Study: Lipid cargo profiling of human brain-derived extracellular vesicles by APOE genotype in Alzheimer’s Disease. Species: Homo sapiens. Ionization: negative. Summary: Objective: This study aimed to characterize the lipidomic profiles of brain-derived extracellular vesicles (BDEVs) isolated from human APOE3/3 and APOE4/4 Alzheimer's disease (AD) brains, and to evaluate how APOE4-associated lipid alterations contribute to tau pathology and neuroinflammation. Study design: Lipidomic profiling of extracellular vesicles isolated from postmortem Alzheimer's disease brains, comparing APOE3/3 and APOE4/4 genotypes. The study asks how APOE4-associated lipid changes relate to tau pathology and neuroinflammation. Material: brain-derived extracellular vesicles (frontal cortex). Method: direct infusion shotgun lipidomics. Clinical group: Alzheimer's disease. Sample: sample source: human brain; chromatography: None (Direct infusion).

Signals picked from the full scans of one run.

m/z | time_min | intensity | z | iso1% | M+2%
704.380 | 1.70 | 4.4e4 | - | - | -
602.177 | 1.70 | 4.4e4 | - | - | -
783.539 | 1.70 | 4.3e4 | - | - | -
894.549 | 1.70 | 4.2e4 | - | - | -
918.543 | 1.70 | 3.7e4 | - | - | -
816.506 | 1.70 | 3.6e4 | - | - | -
742.942 | 1.70 | 3.2e4 | - | - | -
568.971 | 1.71 | 4.7e4 | - | - | -
875.679 | 1.71 | 4.1e4 | - | - | -
858.626 | 1.72 | 4.6e4 | - | - | -
678.437 | 1.73 | 4.6e4 | - | - | -
832.646 | 1.73 | 4.5e4 | - | - | -
903.611 | 1.73 | 4.1e4 | - | - | -
742.335 | 1.73 | 3.5e4 | - | - | -
881.502 | 1.74 | 4.8e4 | - | - | -
825.309 | 1.74 | 4.1e4 | - | - | -
781.523 | 1.74 | 4.1e4 | - | - | -
654.306 | 1.74 | 3.6e4 | - | - | -
591.405 | 1.74 | 3.5e4 | - | - | -
692.416 | 1.74 | 3.4e4 | - | - | -
860.596 | 1.75 | 4.9e4 | - | - | -
780.571 | 1.75 | 4.6e4 | - | - | -
870.625 | 1.75 | 4.1e4 | - | - | -
741.507 | 1.75 | 3.8e4 | - | - | -
782.499 | 1.75 | 3.3e4 | - | - | -
722.516 | 1.78 | 4.2e4 | - | - | -
806.572 | 1.79 | 5.0e4 | - | - | -
559.954 | 1.79 | 5.0e4 | - | - | -
918.837 | 1.79 | 3.5e4 | - | - | -
682.396 | 1.80 | 4.5e4 | - | - | -
657.366 | 1.80 | 4.5e4 | - | - | -
813.586 | 1.80 | 4.3e4 | - | - | -
919.676 | 1.80 | 4.3e4 | - | - | -
665.353 | 1.80 | 4.3e4 | - | - | -
762.508 | 1.80 | 4.1e4 | - | - | -
889.582 | 1.80 | 4.0e4 | - | - | -
729.385 | 1.80 | 3.9e4 | - | - | -
768.959 | 1.80 | 3.2e4 | - | - | -
656.513 | 1.81 | 4.6e4 | - | - | -
843.522 | 1.81 | 4.3e4 | - | - | -
815.530 | 1.81 | 4.2e4 | - | - | -
677.493 | 1.81 | 4.0e4 | - | - | -
793.560 | 1.81 | 3.8e4 | - | - | -
565.335 | 1.81 | 3.5e4 | - | - | -
729.565 | 1.82 | 4.0e4 | - | - | -
581.330 | 1.83 | 4.8e4 | - | - | -
867.524 | 1.84 | 4.5e4 | - | - | -
799.535 | 1.84 | 4.3e4 | - | - | -
670.593 | 1.84 | 3.7e4 | - | - | -
692.416 | 1.84 | 3.6e4 | - | - | -
899.532 | 1.85 | 4.2e4 | - | - | -
874.511 | 1.85 | 4.0e4 | - | - | -
838.525 | 1.85 | 3.5e4 | - | - | -
845.569 | 1.86 | 4.9e4 | - | - | -
880.612 | 1.86 | 3.3e4 | - | - | -
783.539 | 1.87 | 4.3e4 | - | - | -
874.584 | 1.87 | 3.9e4 | - | - | -
912.570 | 1.87 | 3.8e4 | - | - | -
678.437 | 1.87 | 3.7e4 | - | - | -
780.535 | 1.88 | 5.0e4 | - | - | -
828.505 | 1.88 | 4.9e4 | - | - | -
918.544 | 1.88 | 4.5e4 | - | - | -
781.523 | 1.88 | 4.4e4 | - | - | -
960.938 | 1.88 | 4.3e4 | - | - | -
624.354 | 1.88 | 4.3e4 | - | - | -
857.542 | 1.88 | 4.2e4 | - | - | -
634.375 | 1.88 | 4.1e4 | - | - | -
576.956 | 1.88 | 4.1e4 | - | - | -
654.306 | 1.88 | 3.9e4 | - | - | -
816.505 | 1.88 | 3.7e4 | - | - | -
780.571 | 1.88 | 4.2e4 | - | - | -
636.390 | 1.88 | 3.8e4 | - | - | -
858.626 | 1.89 | 3.2e4 | - | - | -
872.568 | 1.90 | 4.9e4 | - | - | -
832.517 | 1.90 | 4.8e4 | - | - | -
709.443 | 1.90 | 4.7e4 | - | - | -
842.936 | 1.90 | 4.5e4 | - | - | -
860.945 | 1.90 | 3.6e4 | - | - | -
899.513 | 1.91 | 3.9e4 | - | - | -
727.530 | 1.92 | 3.7e4 | - | - | -
659.949 | 1.93 | 4.8e4 | - | - | -
588.332 | 1.93 | 4.2e4 | - | - | -
699.480 | 1.94 | 5.0e4 | - | - | -
918.837 | 1.94 | 4.1e4 | - | - | -
557.322 | 1.94 | 3.8e4 | - | - | -
770.954 | 1.94 | 3.6e4 | - | - | -
839.601 | 1.94 | 3.6e4 | - | - | -
690.364 | 1.94 | 3.5e4 | - | - | -
736.990 | 1.94 | 4.6e4 | - | - | -
739.536 | 1.94 | 4.1e4 | - | - | -
858.626 | 1.94 | 3.8e4 | - | - | -
638.369 | 1.94 | 3.7e4 | - | - | -
648.353 | 1.95 | 4.9e4 | - | - | -
869.539 | 1.95 | 3.8e4 | - | - | -
815.529 | 1.95 | 3.5e4 | - | - | -
950.536 | 1.96 | 4.5e4 | 1 | 77 | -
877.511 | 1.96 | 3.5e4 | - | - | -
841.506 | 1.96 | 3.2e4 | - | - | -
826.942 | 1.97 | 3.5e4 | - | - | -
888.528 | 1.97 | 3.2e4 | - | - | -
842.629 | 1.98 | 4.6e4 | - | - | -
903.610 | 1.99 | 4.7e4 | - | - | -
960.938 | 1.99 | 4.4e4 | - | - | -
825.310 | 1.99 | 4.1e4 | - | - | -
799.534 | 1.99 | 4.0e4 | - | - | -
698.288 | 1.99 | 4.0e4 | - | - | -
560.300 | 1.99 | 3.9e4 | - | - | -
659.522 | 1.99 | 3.9e4 | - | - | -
832.647 | 1.99 | 3.8e4 | - | - | -
733.492 | 2.00 | 5.0e4 | - | - | -
935.551 | 2.00 | 4.9e4 | - | - | -
594.380 | 2.00 | 4.8e4 | - | - | -
744.484 | 2.00 | 4.5e4 | - | - | -
736.488 | 2.00 | 4.3e4 | - | - | -
827.524 | 2.00 | 4.3e4 | - | - | -
830.595 | 2.00 | 4.1e4 | - | - | -
894.549 | 2.00 | 4.1e4 | - | - | -
840.504 | 2.00 | 4.1e4 | - | - | -
831.524 | 2.00 | 3.8e4 | - | - | -
912.490 | 2.00 | 3.4e4 | - | - | -
742.500 | 2.03 | 3.7e4 | - | - | -
836.398 | 2.03 | 3.3e4 | - | - | -
797.568 | 2.04 | 5.1e4 | - | - | -
681.525 | 2.04 | 3.6e4 | - | - | -
795.599 | 2.05 | 4.5e4 | - | - | -
694.360 | 2.05 | 4.3e4 | - | - | -
626.530 | 2.05 | 4.0e4 | - | - | -
763.528 | 2.05 | 3.8e4 | - | - | -
854.557 | 2.05 | 3.7e4 | - | - | -
976.933 | 2.05 | 3.3e4 | - | - | -
729.565 | 2.05 | 3.2e4 | - | - | -
635.340 | 2.05 | 3.1e4 | - | - | -
845.613 | 2.05 | 3.0e4 | - | - | -
807.366 | 2.06 | 3.9e4 | - | - | -
729.385 | 2.07 | 3.9e4 | - | - | -
860.595 | 2.07 | 3.7e4 | - | - | -
638.298 | 2.07 | 3.1e4 | - | - | -
697.612 | 2.08 | 4.4e4 | - | - | -
606.379 | 2.08 | 3.6e4 | - | - | -
762.508 | 2.08 | 4.3e4 | - | - | -
581.277 | 2.09 | 4.4e4 | - | - | -
727.530 | 2.10 | 4.2e4 | - | - | -
631.546 | 2.10 | 4.0e4 | - | - | -
889.582 | 2.11 | 4.8e4 | - | - | -
860.944 | 2.11 | 4.2e4 | - | - | -
960.938 | 2.11 | 3.8e4 | - | - | -
949.568 | 2.11 | 3.6e4 | - | - | -
792.940 | 2.11 | 3.6e4 | - | - | -
699.480 | 2.12 | 4.5e4 | - | - | -
603.478 | 2.12 | 4.5e4 | - | - | -
558.315 | 2.13 | 3.5e4 | - | - | -
745.487 | 2.14 | 3.3e4 | - | - | -
642.948 | 2.15 | 4.3e4 | - | - | -
981.558 | 2.15 | 3.8e4 | - | - | -
754.577 | 2.15 | 4.9e4 | - | - | -
664.385 | 2.15 | 3.8e4 | - | - | -
608.358 | 2.15 | 3.5e4 | - | - | -
659.521 | 2.16 | 4.9e4 | - | - | -
845.569 | 2.16 | 4.5e4 | - | - | -
793.505 | 2.16 | 4.4e4 | - | - | -
670.593 | 2.16 | 4.3e4 | - | - | -
765.529 | 2.16 | 4.2e4 | - | - | -
852.541 | 2.17 | 3.8e4 | - | - | -
653.494 | 2.17 | 3.8e4 | - | - | -
776.438 | 2.18 | 5.0e4 | - | - | -
770.955 | 2.18 | 4.0e4 | - | - | -
690.364 | 2.18 | 3.5e4 | - | - | -
810.495 | 2.19 | 4.5e4 | - | - | -
852.506 | 2.21 | 4.7e4 | - | - | -
559.288 | 2.22 | 5.0e4 | - | - | -
752.562 | 2.22 | 4.7e4 | - | - | -
918.837 | 2.22 | 4.2e4 | - | - | -
949.568 | 2.22 | 4.1e4 | - | - | -
654.561 | 2.22 | 4.7e4 | - | - | -
666.364 | 2.22 | 4.7e4 | - | - | -
860.595 | 2.22 | 4.6e4 | - | - | -
880.611 | 2.22 | 4.5e4 | - | - | -
723.266 | 2.22 | 4.4e4 | - | - | -
618.342 | 2.22 | 4.4e4 | - | - | -
624.354 | 2.23 | 4.9e4 | - | - | -
666.401 | 2.23 | 4.9e4 | - | - | -
845.568 | 2.23 | 4.8e4 | - | - | -
886.512 | 2.25 | 5.0e4 | - | - | -
957.792 | 2.25 | 4.6e4 | - | - | -
781.523 | 2.25 | 4.6e4 | - | - | -
842.521 | 2.26 | 4.9e4 | - | - | -
874.512 | 2.26 | 4.6e4 | - | - | -
892.933 | 2.26 | 4.1e4 | - | - | -
830.594 | 2.27 | 5.0e4 | - | - | -
841.506 | 2.27 | 4.7e4 | - | - | -
594.380 | 2.27 | 4.5e4 | - | - | -
780.570 | 2.27 | 4.5e4 | - | - | -
827.524 | 2.28 | 4.8e4 | - | - | -
798.568 | 2.28 | 4.6e4 | - | - | -
608.358 | 2.28 | 4.2e4 | - | - | -
939.839 | 2.30 | 4.0e4 | - | - | -
692.945 | 2.30 | 3.8e4 | - | - | -
729.529 | 2.31 | 5.1e4 | - | - | -
560.300 | 2.31 | 4.7e4 | - | - | -
636.390 | 2.31 | 4.6e4 | - | - | -
